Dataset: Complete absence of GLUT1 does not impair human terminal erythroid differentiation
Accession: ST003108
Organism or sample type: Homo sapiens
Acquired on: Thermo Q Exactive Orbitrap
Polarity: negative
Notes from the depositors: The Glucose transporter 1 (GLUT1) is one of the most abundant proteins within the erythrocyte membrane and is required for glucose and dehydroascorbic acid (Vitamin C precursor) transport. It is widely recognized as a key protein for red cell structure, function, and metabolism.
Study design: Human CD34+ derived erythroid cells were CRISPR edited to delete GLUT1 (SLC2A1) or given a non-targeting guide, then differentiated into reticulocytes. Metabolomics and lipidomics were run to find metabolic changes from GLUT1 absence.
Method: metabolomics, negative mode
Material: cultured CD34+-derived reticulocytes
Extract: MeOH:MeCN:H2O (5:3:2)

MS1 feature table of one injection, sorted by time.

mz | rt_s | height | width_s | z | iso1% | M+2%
754.5757 | 222 | 2.4e4 | 6 | - | - | -
843.5496 | 222 | 2.4e4 | 3 | - | - | -
746.5130 | 222 | 2.4e4 | 4 | - | - | -
611.3290 | 222 | 2.2e4 | 4 | - | - | -
820.5990 | 222 | 2.0e4 | 4 | - | - | -
821.6464 | 222 | 2.0e4 | 7 | - | - | -
282.2517 | 222 | 1.6e4 | 2 | - | - | -
219.0867 | 222 | 1.6e4 | 3 | - | - | -
164.0341 | 222 | 1.5e4 | 9 | - | - | -
250.1445 | 222 | 1.4e4 | 3 | - | - | -
824.5441 | 223 | 3.4e4 | 3 | - | - | -
95.0235 | 223 | 2.5e4 | 10 | - | - | -
237.0909 | 223 | 2.1e4 | 1 | - | - | -
269.2120 | 223 | 2.0e4 | 14 | - | - | -
100.9243 | 223 | 2.0e4 | 11 | - | - | -
696.4548 | 223 | 1.8e4 | 7 | - | - | -
257.1027 | 223 | 1.7e4 | 8 | - | - | -
271.1185 | 223 | 1.7e4 | 4 | - | - | -
151.0388 | 223 | 1.7e4 | 13 | - | - | -
898.4899 | 223 | 1.6e4 | 4 | - | - | -
213.0761 | 223 | 1.5e4 | 8 | - | - | -
279.2327 | 223 | 1.4e4 | 8 | - | - | -
142.9235 | 223 | 5.0e4 | 3 | - | - | -
480.3090 | 223 | 4.9e4 | 4 | - | - | -
860.5428 | 223 | 3.8e4 | 3 | - | - | -
862.5586 | 223 | 3.8e4 | 3 | 1 | 56 | -
845.6100 | 223 | 3.5e4 | 5 | - | - | -
760.5138 | 223 | 3.3e4 | 5 | - | - | -
724.5265 | 223 | 2.8e4 | 7 | - | - | -
719.5341 | 223 | 2.6e4 | 4 | - | - | -
273.1342 | 223 | 1.9e4 | 8 | - | - | -
173.0628 | 223 | 1.7e4 | 12 | - | - | -
122.0313 | 223 | 1.2e4 | 8 | - | - | -
782.4974 | 223 | 1.9e4 | 3 | - | - | -
158.0810 | 223 | 1.8e4 | 9 | - | - | -
568.3615 | 224 | 5.4e4 | 4 | 1 | 36 | -
910.4542 | 224 | 5.2e4 | 2 | 1 | 70 | -
745.5510 | 224 | 5.2e4 | 4 | 1 | 44 | -
796.5122 | 224 | 5.1e4 | 3 | 1 | 61 | -
470.1510 | 224 | 4.5e4 | 2 | - | - | -
864.5746 | 224 | 3.9e4 | 4 | 1 | 58 | -
161.9341 | 224 | 3.9e4 | 4 | - | - | -
788.5451 | 224 | 3.7e4 | 4 | 1 | 46 | -
243.1233 | 224 | 2.4e4 | 4 | - | - | -
169.0647 | 224 | 2.4e4 | 6 | - | - | -
866.5898 | 224 | 2.3e4 | 4 | - | - | -
850.5596 | 224 | 2.3e4 | 4 | - | - | -
830.4975 | 224 | 2.2e4 | 3 | - | - | -
231.1233 | 224 | 2.0e4 | 3 | - | - | -
852.5753 | 224 | 1.9e4 | 5 | - | - | -
305.0321 | 224 | 1.9e4 | 2 | - | - | -
87.0184 | 224 | 1.8e4 | 3 | - | - | -
257.9388 | 224 | 1.5e4 | 2 | - | - | -
228.2044 | 224 | 1.3e4 | 6 | - | - | -
116.0338 | 224 | 6.3e4 | 3 | - | - | -
138.8887 | 224 | 6.3e4 | 4 | - | - | -
92.9997 | 224 | 5.5e4 | 4 | - | - | -
844.6077 | 224 | 5.3e4 | 5 | - | - | -
85.0279 | 224 | 5.3e4 | 4 | - | - | -
170.0447 | 224 | 4.9e4 | 2 | - | - | -
187.0601 | 224 | 4.4e4 | 2 | - | - | -
98.0231 | 224 | 4.4e4 | 5 | - | - | -
759.5657 | 224 | 4.2e4 | 4 | 1 | 41 | -
189.0579 | 224 | 4.1e4 | 4 | - | - | -
101.0228 | 224 | 4.0e4 | 9 | - | - | -
341.1086 | 224 | 4.0e4 | 2 | - | - | -
159.0470 | 224 | 4.0e4 | 11 | - | - | -
175.0421 | 224 | 3.6e4 | 4 | - | - | -
179.0371 | 224 | 3.6e4 | 2 | - | - | -
231.0869 | 224 | 3.5e4 | 5 | - | - | -
173.0444 | 224 | 3.4e4 | 11 | - | - | -
379.0821 | 224 | 3.2e4 | 2 | - | - | -
163.0420 | 224 | 3.0e4 | 5 | - | - | -
74.9891 | 224 | 2.6e4 | 10 | - | - | -
868.4879 | 224 | 2.6e4 | 2 | - | - | -
156.0654 | 224 | 2.6e4 | 7 | - | - | -
130.0495 | 224 | 2.5e4 | 4 | - | - | -
229.1076 | 224 | 2.5e4 | 3 | - | - | -
144.9221 | 224 | 2.4e4 | 3 | - | - | -
733.5505 | 224 | 2.2e4 | 4 | - | - | -
205.0530 | 224 | 2.2e4 | 5 | - | - | -
229.0713 | 224 | 2.1e4 | 2 | - | - | -
189.0758 | 224 | 2.0e4 | 2 | - | - | -
773.5823 | 224 | 2.0e4 | 2 | - | - | -
259.1184 | 224 | 1.9e4 | 8 | - | - | -
102.0181 | 224 | 1.9e4 | 3 | - | - | -
829.5696 | 224 | 1.8e4 | 2 | - | - | -
199.0966 | 224 | 1.8e4 | 9 | - | - | -
144.0652 | 224 | 1.6e4 | 5 | - | - | -
273.0978 | 224 | 1.6e4 | 2 | - | - | -
99.0435 | 224 | 1.6e4 | 9 | - | - | -
856.5080 | 224 | 1.3e4 | 2 | - | - | -
245.1389 | 224 | 1.3e4 | 2 | - | - | -
131.0335 | 225 | 5.9e4 | 3 | - | - | -
161.0443 | 225 | 5.4e4 | 5 | - | - | -
253.2169 | 225 | 5.2e4 | 12 | - | - | -
743.1391 | 225 | 4.8e4 | 8 | 1 | 74 | 64
582.3774 | 225 | 4.6e4 | 3 | 1 | 45 | -
161.0263 | 225 | 4.0e4 | 2 | - | - | -
224.0268 | 225 | 4.0e4 | 10 | - | - | -
